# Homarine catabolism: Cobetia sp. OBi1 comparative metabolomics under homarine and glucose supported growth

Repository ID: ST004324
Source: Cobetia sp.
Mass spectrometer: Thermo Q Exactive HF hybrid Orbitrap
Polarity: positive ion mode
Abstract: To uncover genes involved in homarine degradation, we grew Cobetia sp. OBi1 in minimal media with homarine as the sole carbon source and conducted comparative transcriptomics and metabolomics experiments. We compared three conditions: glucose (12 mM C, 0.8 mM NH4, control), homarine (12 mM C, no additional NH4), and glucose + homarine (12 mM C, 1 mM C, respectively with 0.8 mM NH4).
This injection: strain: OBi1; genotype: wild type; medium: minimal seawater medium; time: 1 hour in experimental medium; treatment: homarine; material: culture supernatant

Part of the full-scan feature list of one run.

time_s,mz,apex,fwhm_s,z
105,191.128,9.4e4,9,-
105,223.116,7.9e4,8,-
105,240.181,7.8e4,17,-
105,203.107,7.0e4,15,-
105,281.196,7.0e4,10,-
105,169.123,6.4e4,15,-
105,242.175,6.2e4,23,-
105,97.065,5.9e4,10,-
105,296.150,5.8e4,12,-
105,221.118,5.7e4,12,-
105,208.191,5.6e4,8,-
105,264.181,5.6e4,14,-
105,295.134,5.5e4,4,-
105,264.102,5.0e4,5,-
105,270.170,4.7e4,19,-
106,240.144,9.0e4,10,-
106,208.155,7.6e4,6,-
106,170.027,6.7e4,17,-
106,250.053,6.3e4,13,-
106,280.176,5.8e4,13,-
106,229.203,5.2e4,5,-
106,124.112,4.8e4,4,-
106,201.091,4.5e4,7,-
106,232.191,4.4e4,6,-
106,309.190,4.3e4,6,-
106,207.102,3.7e4,9,-
107,183.102,1.7e5,17,-
107,260.186,1.3e5,14,-
107,226.180,1.1e5,13,-
107,209.060,9.1e4,6,-
107,270.191,6.3e4,13,-
107,189.091,5.9e4,17,-
107,169.134,5.6e4,22,-
107,241.228,5.4e4,6,-
107,449.338,4.2e4,14,-
107,210.186,4.2e4,8,-
107,89.072,4.0e4,8,-
108,230.085,1.5e5,9,-
108,275.143,1.4e5,8,-
108,155.107,9.2e4,14,-
